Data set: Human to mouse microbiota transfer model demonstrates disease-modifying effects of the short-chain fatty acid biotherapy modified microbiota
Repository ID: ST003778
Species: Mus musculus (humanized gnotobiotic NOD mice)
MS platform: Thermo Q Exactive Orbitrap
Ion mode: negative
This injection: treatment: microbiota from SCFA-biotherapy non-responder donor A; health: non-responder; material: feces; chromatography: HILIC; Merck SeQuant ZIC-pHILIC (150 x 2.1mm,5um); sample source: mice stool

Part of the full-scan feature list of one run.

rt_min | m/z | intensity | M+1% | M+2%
9.46 | 225.0405 | 5.6e5 | - | -
9.46 | 153.0377 | 3.5e5 | - | -
9.46 | 249.0983 | 3.3e5 | - | -
9.46 | 277.0808 | 2.4e5 | - | -
9.48 | 204.0512 | 1.0e6 | - | -
9.48 | 200.0646 | 5.3e5 | - | -
9.48 | 350.1085 | 3.7e5 | - | -
9.48 | 184.0725 | 3.2e5 | - | -
9.48 | 348.1293 | 3.1e5 | - | -
9.48 | 593.1503 | 2.7e5 | - | -
9.48 | 381.1310 | 2.6e5 | - | -
9.48 | 222.0882 | 2.5e5 | - | -
9.48 | 402.1386 | 2.4e5 | - | -
9.49 | 323.1366 | 2.2e6 | 19 | -
9.49 | 431.1194 | 2.2e6 | - | -
9.49 | 196.0284 | 1.3e6 | - | -
9.49 | 358.1132 | 5.3e5 | - | -
9.51 | 126.0196 | 1.3e6 | - | -
9.51 | 213.0881 | 1.0e6 | - | -
9.51 | 123.0451 | 8.6e5 | - | -
9.51 | 345.0984 | 6.5e5 | - | -
9.51 | 201.0227 | 3.7e5 | - | -
9.51 | 281.0882 | 2.5e5 | - | -
9.51 | 366.1043 | 2.3e5 | - | -
9.52 | 173.0648 | 5.8e5 | - | -
9.52 | 144.1029 | 4.4e5 | - | -
9.52 | 214.1198 | 3.7e5 | - | -
9.54 | 403.1720 | 2.5e6 | 18 | -
9.54 | 186.0490 | 7.6e5 | - | -
9.54 | 187.0248 | 5.7e5 | - | -
9.54 | 392.1455 | 2.9e5 | - | -
9.54 | 313.1134 | 2.5e5 | - | -
9.54 | 198.0233 | 2.4e5 | - | -
9.54 | 112.0519 | 2.2e5 | - | -
9.55 | 164.0579 | 2.0e6 | - | -
9.55 | 133.0506 | 1.8e6 | - | -
9.55 | 246.0982 | 1.5e6 | - | -
9.55 | 208.0285 | 1.3e6 | - | -
9.55 | 183.0661 | 1.2e6 | - | -
9.55 | 203.1037 | 8.8e5 | - | -
9.55 | 201.0516 | 7.5e5 | - | -
9.55 | 356.1482 | 6.2e5 | - | -
9.55 | 267.1352 | 2.9e5 | - | -
9.57 | 221.0456 | 8.8e5 | - | -
9.57 | 276.0510 | 8.4e5 | - | -
9.57 | 306.0982 | 4.5e5 | - | -
9.57 | 279.1349 | 3.2e5 | - | -
9.57 | 291.0723 | 2.8e5 | - | -
9.57 | 356.0988 | 2.7e5 | - | -
9.57 | 259.0938 | 2.2e5 | - | -
9.58 | 302.0878 | 7.6e5 | - | -
9.58 | 252.0883 | 5.5e5 | - | -
9.58 | 359.0975 | 4.2e5 | - | -
9.58 | 273.0871 | 3.6e5 | - | -
9.58 | 230.0755 | 3.3e5 | - | -
9.58 | 389.1077 | 3.0e5 | - | -
9.58 | 194.0455 | 2.2e5 | - | -
9.58 | 110.0247 | 2.2e5 | - | -
9.58 | 337.0928 | 2.2e5 | - | -
9.58 | 262.1118 | 2.2e5 | - | -
9.60 | 176.0564 | 8.2e5 | - | -
9.60 | 401.1345 | 3.6e5 | - | -
9.60 | 246.0613 | 3.2e5 | - | -
9.60 | 343.1319 | 2.3e5 | - | -
9.61 | 204.0876 | 2.0e6 | - | -
9.61 | 209.0546 | 1.2e6 | - | -
9.61 | 233.0125 | 5.5e5 | - | -
9.61 | 329.1035 | 4.2e5 | - | -
9.61 | 251.1142 | 2.8e5 | - | -
9.61 | 103.0400 | 2.5e5 | - | -
9.61 | 315.1204 | 2.4e5 | - | -
9.63 | 177.0404 | 2.5e6 | - | -
9.63 | 307.1298 | 8.5e5 | - | -
9.63 | 357.2505 | 7.0e5 | - | -
9.63 | 198.0881 | 6.0e5 | - | -
9.63 | 142.0873 | 5.9e5 | - | -
9.63 | 184.0250 | 4.3e5 | - | -
9.63 | 210.0878 | 2.6e5 | - | -
9.63 | 162.0231 | 2.3e5 | - | -
9.63 | 262.0389 | 2.3e5 | - | -
9.63 | 169.0983 | 2.3e5 | - | -
9.63 | 432.1508 | 2.3e5 | - | -
9.64 | 175.0247 | 1.3e6 | - | -
9.64 | 236.0563 | 1.1e6 | - | -
9.64 | 358.1981 | 3.1e5 | - | -
9.64 | 234.0881 | 2.7e5 | - | -
9.64 | 127.0512 | 2.3e5 | - | -
9.64 | 345.1175 | 2.2e5 | - | -
9.66 | 193.0722 | 6.0e5 | - | -
9.66 | 434.1677 | 2.3e5 | - | -
9.66 | 289.1407 | 2.2e5 | - | -
9.67 | 325.1402 | 3.4e5 | - | -
9.67 | 256.1188 | 3.2e5 | - | -
9.67 | 421.1305 | 2.6e5 | - | -
9.69 | 191.0019 | 1.4e6 | - | -
9.69 | 141.0557 | 7.7e5 | - | -
9.69 | 206.0129 | 4.2e5 | - | -
9.69 | 140.0353 | 3.6e5 | - | -
9.69 | 236.0677 | 3.4e5 | - | -
9.69 | 382.1136 | 2.8e5 | - | -
9.69 | 290.0674 | 2.5e5 | - | -
9.70 | 231.1238 | 1.3e6 | - | -
9.70 | 211.0281 | 9.5e5 | - | -
9.70 | 234.0984 | 6.9e5 | - | -
9.70 | 190.0721 | 6.6e5 | - | -
9.70 | 291.1092 | 5.0e5 | - | -
9.70 | 449.1300 | 4.0e5 | - | -
9.70 | 110.9579 | 3.4e5 | - | -
9.70 | 179.1077 | 3.1e5 | - | -
9.70 | 337.1403 | 2.8e5 | - | -
9.70 | 191.0198 | 2.6e5 | - | -
9.70 | 223.0281 | 2.6e5 | - | -
9.70 | 392.0982 | 2.2e5 | - | -
9.72 | 245.0933 | 1.8e6 | - | -
9.72 | 237.0422 | 2.7e5 | - | -
9.72 | 262.1296 | 2.6e5 | - | -
9.73 | 398.0742 | 5.7e5 | 50 | -
9.73 | 317.1029 | 3.9e5 | - | -
9.73 | 220.0641 | 3.8e5 | - | -
9.73 | 375.1193 | 3.4e5 | - | -
9.73 | 201.0879 | 2.3e5 | - | -
9.75 | 254.1030 | 9.6e5 | - | -
9.75 | 270.1293 | 7.1e5 | - | -
9.75 | 206.9764 | 3.6e5 | - | -
9.75 | 373.1130 | 2.5e5 | - | -
9.76 | 216.0511 | 1.4e6 | - | -
9.76 | 342.1670 | 1.0e6 | - | -
9.76 | 170.0458 | 5.2e5 | - | -
9.76 | 176.9862 | 4.9e5 | - | -
9.76 | 259.0557 | 2.5e5 | - | -
9.78 | 116.0353 | 3.2e5 | - | -
9.78 | 326.0882 | 2.6e5 | - | -
9.78 | 677.4953 | 2.2e5 | - | -
9.79 | 160.0402 | 2.5e5 | - | -
9.79 | 440.1428 | 2.5e5 | - | -
9.81 | 451.0660 | 8.8e5 | - | -
9.81 | 431.0947 | 5.4e5 | - | -
9.81 | 194.0456 | 3.0e5 | - | -
9.81 | 344.1345 | 2.8e5 | - | -
9.81 | 137.0243 | 2.3e5 | - | -
9.82 | 324.0228 | 4.4e5 | - | -
9.82 | 207.0172 | 3.0e5 | - | -
9.82 | 260.0772 | 2.8e5 | - | -
9.82 | 215.1035 | 2.7e5 | - | -
9.82 | 181.0619 | 2.5e5 | - | -
9.84 | 258.0517 | 2.2e6 | - | -
9.84 | 220.0826 | 8.2e5 | - | -
9.84 | 253.0829 | 5.8e5 | - | -
9.84 | 271.0459 | 4.6e5 | - | -
9.84 | 397.1269 | 3.2e5 | - | -
9.84 | 302.0384 | 2.8e5 | - | -
9.85 | 193.0176 | 6.8e5 | - | -
9.85 | 349.1138 | 5.7e5 | - | -
9.85 | 181.0178 | 5.2e5 | - | -
9.85 | 360.1270 | 2.8e5 | - | -
9.85 | 216.0336 | 2.8e5 | - | -
9.85 | 153.0192 | 2.4e5 | - | -
9.85 | 365.0858 | 2.3e5 | - | -
9.85 | 380.0983 | 2.2e5 | - | -
9.87 | 243.0620 | 2.5e6 | 10 | -
9.87 | 200.0564 | 2.3e6 | - | -
9.87 | 362.1171 | 9.7e5 | 31 | -
9.87 | 303.1570 | 8.2e5 | - | -
9.87 | 284.1129 | 5.2e5 | - | -
9.87 | 149.0454 | 4.6e5 | - | -
9.87 | 282.0290 | 3.8e5 | - | -
9.87 | 327.0712 | 3.5e5 | - | -
9.87 | 372.1292 | 3.1e5 | - | -
9.87 | 421.2450 | 2.6e5 | - | -
9.87 | 331.1197 | 2.3e5 | - | -
9.87 | 166.0261 | 2.2e5 | - | -
9.87 | 305.0359 | 2.2e5 | - | -
9.88 | 301.0353 | 1.5e6 | - | -
9.88 | 244.0824 | 1.3e6 | - | -
9.88 | 265.0447 | 6.6e5 | - | -
9.88 | 251.1032 | 6.3e5 | - | -
9.88 | 306.0576 | 6.0e5 | - | -
9.88 | 261.1345 | 5.0e5 | - | -
9.88 | 279.0385 | 4.4e5 | - | -
9.88 | 424.2085 | 2.6e5 | - | -
9.88 | 327.0445 | 2.5e5 | - | -
9.90 | 336.1085 | 7.2e5 | - | -
9.90 | 196.9927 | 5.1e5 | - | -
9.90 | 342.0820 | 3.8e5 | - | -
9.90 | 192.0667 | 3.8e5 | - | -
9.90 | 401.1069 | 2.7e5 | - | -
9.92 | 259.1185 | 8.9e5 | - | -
9.92 | 147.0450 | 4.1e5 | - | -
9.92 | 237.0878 | 3.9e5 | - | -
9.92 | 112.0233 | 2.9e5 | - | -
9.92 | 314.1239 | 2.5e5 | - | -
9.92 | 182.0946 | 2.3e5 | - | -
9.92 | 402.1374 | 2.3e5 | - | -
9.92 | 408.1774 | 2.2e5 | - | -
9.93 | 227.0674 | 6.2e5 | - | -
9.93 | 366.1190 | 2.5e5 | - | -
9.93 | 283.1181 | 2.5e5 | - | -
9.93 | 293.1137 | 2.4e5 | - | -
9.95 | 174.0988 | 2.2e6 | - | -
9.95 | 408.1155 | 1.6e6 | 21 | -
